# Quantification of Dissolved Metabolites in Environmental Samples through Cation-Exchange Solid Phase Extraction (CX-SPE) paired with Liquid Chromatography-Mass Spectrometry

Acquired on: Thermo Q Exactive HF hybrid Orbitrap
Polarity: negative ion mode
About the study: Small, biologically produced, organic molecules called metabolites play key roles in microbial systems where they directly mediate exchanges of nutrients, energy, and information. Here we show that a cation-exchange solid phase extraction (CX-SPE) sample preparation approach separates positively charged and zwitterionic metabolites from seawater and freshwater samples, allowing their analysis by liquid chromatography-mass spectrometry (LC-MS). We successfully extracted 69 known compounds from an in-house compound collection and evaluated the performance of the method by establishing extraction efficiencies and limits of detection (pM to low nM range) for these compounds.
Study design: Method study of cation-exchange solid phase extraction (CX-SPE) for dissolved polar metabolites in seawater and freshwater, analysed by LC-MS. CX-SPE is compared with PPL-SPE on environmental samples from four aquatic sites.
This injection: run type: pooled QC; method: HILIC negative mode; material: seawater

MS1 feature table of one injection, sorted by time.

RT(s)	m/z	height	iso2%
432	84.990	3.8e4	-
432	197.999	1.2e5	-
433	84.027	4.2e4	-
435	226.010	4.4e4	-
435	148.043	3.7e4	-
436	122.975	2.1e5	-
436	125.899	6.8e4	-
436	395.091	4.3e4	-
436	115.050	3.5e4	-
436	576.261	3.5e4	-
437	108.019	1.4e5	-
437	84.019	6.3e4	-
437	154.062	4.3e4	-
437	242.013	4.3e4	-
438	61.004	4.6e4	-
439	61.998	5.3e4	-
441	108.019	1.4e5	-
441	84.044	4.7e4	-
441	269.249	3.8e4	-
441	152.035	3.4e4	-
442	114.019	1.7e5	-
443	214.018	2.1e5	-
443	144.066	4.5e4	-
443	94.997	4.0e4	-
444	61.027	5.8e4	-
445	170.101	4.2e4	-
446	130.087	1.2e5	-
446	146.965	1.2e5	-
446	194.994	1.0e5	-
446	199.007	6.4e4	-
446	348.870	4.3e4	-
446	157.012	3.6e4	-
446	355.099	1.7e5	-
446	292.105	4.8e4	-
447	69.008	8.3e4	-
447	203.489	5.1e4	-
447	131.084	4.4e4	-
447	162.030	4.3e4	-
447	178.062	3.9e4	-
447	254.104	3.5e4	-
447	150.001	3.4e4	-
447	242.105	3.3e4	-
448	227.139	4.3e4	-
448	93.017	3.6e4	-
448	576.261	3.5e4	-
449	122.035	2.4e5	-
449	66.009	1.9e5	-
449	177.078	1.8e5	-
449	65.997	1.6e5	-
449	108.019	1.6e5	-
449	189.078	1.4e5	-
449	172.007	1.2e5	-
449	135.067	1.2e5	-
449	161.046	1.2e5	-
449	123.067	9.6e4	-
449	161.083	9.0e4	-
449	210.078	8.0e4	-
449	104.024	7.6e4	-
449	148.062	5.8e4	-
449	243.100	5.5e4	-
449	191.094	5.2e4	-
449	155.035	5.2e4	-
449	79.029	4.7e4	-
449	419.187	4.6e4	-
449	150.030	4.6e4	-
449	158.047	4.6e4	-
449	134.046	4.3e4	-
449	200.058	4.2e4	-
449	199.074	4.2e4	-
449	99.055	4.0e4	-
449	201.089	3.9e4	-
449	94.040	3.9e4	-
449	117.045	3.5e4	-
449	151.051	3.5e4	-
450	193.050	1.1e5	-
450	126.986	4.6e4	-
450	239.093	4.0e4	-
451	149.060	4.6e4	-
451	111.008	4.2e4	-
451	190.002	3.5e4	-
452	167.053	1.4e5	-
452	215.056	3.7e4	-
453	122.035	1.2e5	-
453	107.037	4.5e4	-
453	144.030	3.8e4	-
454	207.050	5.2e4	-
455	212.019	4.7e4	-
455	393.011	4.4e4	-
455	61.004	4.4e4	-
455	257.090	4.1e4	-
455	215.010	3.3e4	-
456	61.998	5.7e4	-
456	178.996	3.9e4	-
456	130.050	3.9e4	-
458	348.870	3.8e4	-
458	265.149	4.3e4	-
459	214.082	1.2e5	-
459	61.010	3.7e4	-
460	137.024	2.3e5	-
460	61.027	6.3e4	-
